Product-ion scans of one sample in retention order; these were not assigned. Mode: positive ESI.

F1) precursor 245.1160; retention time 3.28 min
VERY STRONG	245.119
STRONG	229.086
MEDIUM	186.012 187.002 189.046 190.057 215.073
WEAK	160.054 188.070 192.908 232.102

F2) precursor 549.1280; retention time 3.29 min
VERY STRONG	301.071
MEDIUM	286.048 549.125
WEAK	258.053 287.052 302.079 303.082 463.123 538.510 547.344

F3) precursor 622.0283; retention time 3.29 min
VERY STRONG	622.026
MEDIUM	175.041 207.069 317.075
WEAK	123.126 127.048 247.935 285.136 287.949 288.902 323.095 335.091 351.967 354.970 373.960 496.005 509.883 590.111

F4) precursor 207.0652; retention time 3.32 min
VERY STRONG	207.068
MEDIUM	77.040 119.052 132.021 134.061 143.995 164.986 170.993 175.020 175.039 204.056
WEAK	135.982 160.922

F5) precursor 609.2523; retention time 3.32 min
VERY STRONG	207.066
MEDIUM	175.040 351.112 369.115
WEAK	147.048 166.167 176.040 177.054 179.071 206.926 208.069 249.104 265.228 301.068 303.087 309.160 370.119 604.262

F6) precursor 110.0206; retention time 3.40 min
VERY STRONG	96.010
STRONG	87.005
MEDIUM	78.002 82.997 96.964 97.029 99.012 105.016 108.022
WEAK	87.075

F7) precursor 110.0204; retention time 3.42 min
VERY STRONG	96.010
STRONG	78.000 87.005
MEDIUM	99.013 105.015

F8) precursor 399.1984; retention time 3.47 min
VERY STRONG	399.196
STRONG	237.145
MEDIUM	140.064 147.019 185.043 219.020 231.064 238.151 259.097 263.054 317.063 334.115 337.071 337.111 370.123 377.999
WEAK	193.028 253.064

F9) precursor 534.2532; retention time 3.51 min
VERY STRONG	413.183
STRONG	143.072 205.121 215.108 233.115 251.129 453.172
MEDIUM	121.067 125.066 137.058 145.103 173.094 187.110 234.123 252.127 395.172 414.185 515.226

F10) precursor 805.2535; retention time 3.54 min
VERY STRONG	497.143
STRONG	149.061 153.020 179.033 195.064 498.148
MEDIUM	153.055 311.089 479.137 625.182
WEAK	217.047 253.119 300.080 522.134 539.165 643.191 657.182 784.357

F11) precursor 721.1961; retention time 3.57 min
VERY STRONG	207.065
MEDIUM	175.040 208.070
WEAK	119.051 147.046

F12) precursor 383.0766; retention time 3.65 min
VERY STRONG	105.034
STRONG	313.147
MEDIUM	154.931 163.109 203.023 219.017 229.091 262.928 314.146 320.991 361.262 375.026 383.074
WEAK	134.093 191.101 257.080 269.336 291.062

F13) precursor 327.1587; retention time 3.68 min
VERY STRONG	327.157
MEDIUM	239.072 271.093 285.111 297.113
WEAK	183.030 183.081 197.064 203.028 213.058 227.074 229.081 255.051 269.075 299.120 303.282 307.097 312.005

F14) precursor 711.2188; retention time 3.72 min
VERY STRONG	405.121
STRONG	375.072 406.120
MEDIUM	376.073 390.090 711.211
WEAK	103.038 173.053 177.051 214.932 234.119 332.050 347.073 351.135 407.123 430.727 488.197 533.249

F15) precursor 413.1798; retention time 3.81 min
VERY STRONG	227.089 228.094
STRONG	96.015 119.050 167.075 169.050 169.105 177.017 185.051 188.117 205.027 227.051 246.001 267.114 267.841 283.053 346.912 411.221

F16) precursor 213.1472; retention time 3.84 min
VERY STRONG	213.148
MEDIUM	162.004
WEAK	102.966 109.026 143.996 153.132 163.006 174.984 191.028 195.104 209.069

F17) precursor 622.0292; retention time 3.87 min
VERY STRONG	622.028
MEDIUM	199.083 245.940 337.103 379.064 409.978 549.168
WEAK	166.102 245.043 250.074 285.950 287.193 333.051 352.947 365.135 393.107 415.979 427.142

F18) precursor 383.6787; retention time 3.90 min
VERY STRONG	383.677
WEAK	196.093 209.096 211.073 218.101 225.126 247.019 255.121 258.091 313.140 323.973 360.667 369.166 369.678 370.182 374.670 375.172 381.092

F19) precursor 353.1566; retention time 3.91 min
VERY STRONG	353.155
MEDIUM	185.046
WEAK	120.082 135.118 191.053 191.108 209.033 294.076 294.984 309.149 311.087 317.081 334.132 349.014 349.063 351.102

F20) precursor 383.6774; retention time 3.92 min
VERY STRONG	383.678
MEDIUM	374.674
WEAK	110.019 212.103 230.059 278.122 288.151 298.131 313.139 352.163 360.668 368.669 369.169 369.669 370.675 375.171 375.678 376.683

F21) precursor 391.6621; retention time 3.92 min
VERY STRONG	391.663
MEDIUM	241.031 363.158 378.088 382.652
WEAK	131.067 169.057 224.091 258.016 281.034 306.146 331.081 349.134 354.660 359.164 374.670 383.134 389.154

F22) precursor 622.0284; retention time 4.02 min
VERY STRONG	622.028
MEDIUM	540.014
WEAK	79.052 151.005 175.039 179.066 182.961 207.076 246.921 255.134 282.157 333.959 341.275 342.070 434.114 511.763 541.024 619.685

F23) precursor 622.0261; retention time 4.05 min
VERY STRONG	622.024
MEDIUM	381.094
WEAK	132.941 161.097 167.075 179.069 208.072 247.909 261.111 283.953 287.198 291.939 373.960 404.930 477.981 524.080 539.997 558.006

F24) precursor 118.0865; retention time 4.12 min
VERY STRONG	118.087
WEAK	96.609

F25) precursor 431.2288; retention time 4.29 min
VERY STRONG	431.226
MEDIUM	169.083 173.085 187.098 245.138
WEAK	101.058 141.086 159.067 189.099 193.049 213.130 228.128 253.179 296.864 379.075 399.117 405.821 429.261

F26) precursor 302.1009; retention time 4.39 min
VERY STRONG	302.099
STRONG	287.080
MEDIUM	118.004 241.079 259.107 300.282
WEAK	137.065 140.143 181.045 237.182 240.046 244.937 256.955 263.907 266.255 273.066 274.099 283.075

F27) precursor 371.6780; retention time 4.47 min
VERY STRONG	371.678
STRONG	349.666
MEDIUM	140.070 168.033 171.008 171.092 220.934 227.125 239.078 245.122 253.117 278.993 314.087 327.152 329.167 335.665 340.653 362.686

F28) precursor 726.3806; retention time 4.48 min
VERY STRONG	726.375
MEDIUM	683.358
WEAK	112.121 140.074 191.174 221.126 229.144 243.162 347.151 363.113 375.207 580.742 608.353 654.367 682.345 703.754 705.350 706.410

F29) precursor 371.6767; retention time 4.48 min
VERY STRONG	371.677
MEDIUM	327.162 327.652 340.662 349.666 360.084
WEAK	186.054 194.139 201.001 205.065 209.085 255.984 292.120 306.125 335.665 340.387 345.061 352.962

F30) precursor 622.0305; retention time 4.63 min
VERY STRONG	622.026
MEDIUM	269.940
WEAK	161.022 170.974 260.887 288.873 301.127 340.970 353.939 395.978 415.962 428.083 440.137 468.197 475.993 535.281 540.011 597.820

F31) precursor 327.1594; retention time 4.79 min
VERY STRONG	327.158
STRONG	271.095 285.114 297.113
MEDIUM	199.079 215.063 239.072 241.049 251.778
WEAK	221.064 225.075 241.125 253.084 267.099 286.118 295.113 296.927 305.086

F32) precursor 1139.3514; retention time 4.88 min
VERY STRONG	395.111
STRONG	767.232
MEDIUM	396.114 768.233
WEAK	365.063 380.087 397.116 769.239

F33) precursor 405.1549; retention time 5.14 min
VERY STRONG	241.072
STRONG	403.134 405.152
MEDIUM	183.030 211.025 226.046 373.097
WEAK	165.090 180.041 208.040 274.185 340.095 345.109 355.244 357.093 386.128 388.116 403.220

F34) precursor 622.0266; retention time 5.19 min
VERY STRONG	622.027
WEAK	186.962 191.970 255.983 271.931 283.127 288.873 289.944 316.943 322.969 374.082 392.940 413.974 415.935 461.867 510.954 540.014 593.930

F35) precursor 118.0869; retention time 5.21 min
VERY STRONG	118.086
WEAK	117.056

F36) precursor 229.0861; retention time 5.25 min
VERY STRONG	229.084
MEDIUM	213.057
WEAK	133.028 149.024 149.058 165.073 175.036 176.050 183.082 185.051 186.065 187.074 199.038 201.091 204.970 205.018 214.063 227.074

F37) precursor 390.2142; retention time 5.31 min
VERY STRONG	373.185
MEDIUM	129.053 187.098 245.138 374.195
WEAK	111.045 135.002 141.090 163.076 169.086 208.006 246.141 249.131 275.091 331.084 349.140 356.087 388.158

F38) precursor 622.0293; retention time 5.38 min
VERY STRONG	622.031
MEDIUM	269.929 365.107 477.975
WEAK	80.953 156.941 245.936 270.920 296.269 331.943 372.850 391.978 431.950 434.852 495.869 574.949 587.377 606.739

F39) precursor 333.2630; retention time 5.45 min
VERY STRONG	149.060
MEDIUM	279.228 280.236
WEAK	81.067 101.951 131.082 152.101 166.038 167.076 187.135 196.118 209.105 223.115 236.962 247.084 269.128 297.252 298.232

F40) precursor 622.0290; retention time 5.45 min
VERY STRONG	622.029
MEDIUM	269.932 393.966
WEAK	146.929 254.205 267.936 287.950 294.195 364.138 456.002 461.282 464.878 477.989 484.034 520.969 553.293 565.380 578.871

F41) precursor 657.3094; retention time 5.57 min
VERY STRONG	657.308
MEDIUM	453.215
WEAK	169.083 213.080 227.090 245.141 246.144 273.133 292.955 337.093 403.184 413.133 413.179 415.186 586.668 600.243 619.317 625.508

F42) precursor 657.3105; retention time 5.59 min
VERY STRONG	657.310
MEDIUM	413.183
WEAK	169.094 187.096 227.087 245.062 245.142 247.142 267.121 296.914 337.105 338.106 339.991 414.183 453.223 576.260 612.190 648.836

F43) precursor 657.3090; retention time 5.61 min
VERY STRONG	657.306
MEDIUM	337.106 339.984 413.176 453.205
WEAK	160.044 187.094 214.045 227.089 227.133 245.142 267.120 338.109 340.990 396.170 414.187 454.214 486.844

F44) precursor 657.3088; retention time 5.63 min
VERY STRONG	657.309
STRONG	339.985
MEDIUM	227.093 337.108 413.184 453.210
WEAK	169.091 189.103 245.138 267.128 338.109 339.104 340.997 341.975 355.134 453.244 454.208 603.957

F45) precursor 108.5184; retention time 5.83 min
VERY STRONG	87.003
STRONG	96.000 96.118 99.007

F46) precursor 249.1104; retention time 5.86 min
VERY STRONG	249.108
MEDIUM	97.987 162.002
WEAK	175.000 182.051 194.962 209.960 220.903 228.932

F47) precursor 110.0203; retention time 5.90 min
VERY STRONG	87.005
STRONG	96.007
MEDIUM	108.019
WEAK	99.004

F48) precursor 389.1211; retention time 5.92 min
VERY STRONG	389.122
MEDIUM	331.086
WEAK	134.993 155.089 167.040 169.024 172.980 176.933 236.964 259.926 299.047 301.038 313.076 341.010 356.091 357.101 368.162 374.097

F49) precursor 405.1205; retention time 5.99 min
VERY STRONG	405.120
MEDIUM	332.055 347.073 357.061 375.077 403.134
WEAK	84.959 158.924 177.049 202.062 227.054 253.026 284.081 290.016 316.852 342.872 390.095 395.191

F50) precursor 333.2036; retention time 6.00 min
VERY STRONG	149.059
MEDIUM	105.041 135.003 149.007 150.062 243.097 264.939 304.045
WEAK	123.082 149.084 206.935 243.209 250.934 264.966 273.965 290.936 292.230 316.128

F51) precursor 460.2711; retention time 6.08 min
VERY STRONG	119.085
STRONG	135.080 415.210
MEDIUM	281.140 416.216 460.268
WEAK	117.052 120.091 129.052 147.063 192.111 282.127 295.136 359.089 397.189 415.131 417.208 427.912

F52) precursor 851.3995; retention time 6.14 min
VERY STRONG	437.193
MEDIUM	438.196 439.201
WEAK	81.027 298.937 387.093 394.173 396.949 415.217 417.218 423.042 452.051 541.001 562.874 749.902 759.602 777.389 808.005

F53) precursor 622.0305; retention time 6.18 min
VERY STRONG	622.026
MEDIUM	142.968 352.889 558.008
WEAK	245.936 269.921 281.078 309.960 321.899 331.954 333.945 352.944 370.947 388.867 533.293 533.729 550.781 566.101

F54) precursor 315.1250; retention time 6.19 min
VERY STRONG	149.060
MEDIUM	163.040 198.997 308.895
WEAK	87.092 93.058 189.039 192.911 204.931 213.057 215.045 217.112 238.928 255.899 292.871 295.079 301.998 302.681

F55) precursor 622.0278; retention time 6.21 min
VERY STRONG	622.026
MEDIUM	164.963 337.066 540.012
WEAK	278.947 291.939 309.958 323.160 365.143 371.960 393.963 484.815 488.857 504.128 508.739 516.943 534.718 575.003

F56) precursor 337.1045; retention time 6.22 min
VERY STRONG	337.104
MEDIUM	335.224
WEAK	232.921 247.098 267.108 270.990 278.888 312.886 321.176

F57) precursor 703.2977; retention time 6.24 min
VERY STRONG	703.299
STRONG	700.359
MEDIUM	483.166 497.181 657.256 658.264 659.256 699.359 701.362
WEAK	471.137 515.175 556.197 573.183 573.219 576.204 629.217 644.011 660.279

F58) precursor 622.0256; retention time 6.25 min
VERY STRONG	622.028
MEDIUM	475.991
WEAK	183.955 266.921 269.925 271.003 287.947 289.931 290.936 307.213 311.943 329.973 331.952 335.875 411.975 461.080 469.894 539.999

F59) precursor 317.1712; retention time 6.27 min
VERY STRONG	317.171
STRONG	149.060
WEAK	82.078 150.068 207.033 250.745 251.086 257.011 292.107 293.889 299.253 312.928

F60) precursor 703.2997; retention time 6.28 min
VERY STRONG	703.300
STRONG	700.359
MEDIUM	657.257 658.261 699.357 701.365
WEAK	497.180 498.192 499.195 515.195 556.197 557.210 629.223 630.218 659.208 659.288 685.288 687.291

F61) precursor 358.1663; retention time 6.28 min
VERY STRONG	358.164
MEDIUM	79.052 96.995 121.103 149.009 207.019 222.945 299.085
WEAK	102.979 124.010 167.020 220.932 227.075 238.914 293.049 297.931 317.181 341.248

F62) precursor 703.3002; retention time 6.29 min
VERY STRONG	703.302
MEDIUM	658.259
WEAK	402.115 469.176 483.156 497.186 498.188 499.188 542.163 557.201 629.243 657.254 659.248 685.277 686.296 699.372 700.348 701.376

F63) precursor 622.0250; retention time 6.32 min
VERY STRONG	622.025
MEDIUM	331.957
WEAK	179.109 191.961 203.048 250.943 289.940 290.020 326.086 348.955 353.136 452.907 494.943 512.932 536.225 537.087 540.011 564.220

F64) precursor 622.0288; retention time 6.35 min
VERY STRONG	622.025
MEDIUM	109.029 475.987 540.018
WEAK	185.043 212.914 242.927 278.982 323.230 330.942 351.956 363.318 413.988 477.990 529.029 574.810 600.169 620.332

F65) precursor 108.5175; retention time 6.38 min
VERY STRONG	96.010
STRONG	87.004
MEDIUM	77.999 86.005 95.012
WEAK	82.995 97.008 104.018 104.998 105.014

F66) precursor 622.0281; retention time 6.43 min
VERY STRONG	622.029
MEDIUM	334.949
WEAK	226.001 230.903 269.939 287.948 303.070 358.175 384.356 424.742 433.984 474.866 477.985 478.918 482.874 534.479 534.951 542.016

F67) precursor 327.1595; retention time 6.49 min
VERY STRONG	327.163
MEDIUM	225.096 239.065 241.048 255.060 285.112
WEAK	95.089 135.007 143.085 229.050 271.053 271.105 281.084 284.931 297.112 298.117 304.984 325.226

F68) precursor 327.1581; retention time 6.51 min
VERY STRONG	327.157
STRONG	239.073
MEDIUM	135.008 168.057 211.085 227.256 232.996 253.087 271.093 285.114 286.118 297.112 298.935 325.236
WEAK	211.061 225.090 227.074 259.054

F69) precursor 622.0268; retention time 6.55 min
VERY STRONG	622.024
WEAK	125.994 132.993 157.040 207.961 245.935 310.872 319.080 337.267 339.099 344.138 371.962 475.999 540.004 558.027 579.057 590.833 601.958

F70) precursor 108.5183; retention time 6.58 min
VERY STRONG	87.006 96.011
STRONG	80.051 97.010 104.020

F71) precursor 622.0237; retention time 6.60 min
VERY STRONG	622.030
MEDIUM	283.026 619.233 619.289
WEAK	164.953 214.959 227.012 245.951 247.944 268.055 272.932 274.906 284.019 332.932 337.269 475.020 476.004 578.980

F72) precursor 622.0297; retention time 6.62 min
VERY STRONG	622.032
MEDIUM	336.944 344.867 482.202 619.287
WEAK	147.040 195.106 245.943 331.954 337.100 392.963 395.933 424.951 462.818 464.769 540.008 561.162 603.149

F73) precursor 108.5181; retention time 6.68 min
VERY STRONG	98.512
MEDIUM	87.006 96.011

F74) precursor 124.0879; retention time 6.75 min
VERY STRONG	124.087
MEDIUM	84.958 88.010

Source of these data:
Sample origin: Citrus sinensis
Instrument: maXis 4G
Preparation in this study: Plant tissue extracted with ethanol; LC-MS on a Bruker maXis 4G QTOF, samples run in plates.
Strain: Valencia
Hlb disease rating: 2
Material: Leaf
Health: Unclassified
Genotype: rootstock: Swingle
Dataset: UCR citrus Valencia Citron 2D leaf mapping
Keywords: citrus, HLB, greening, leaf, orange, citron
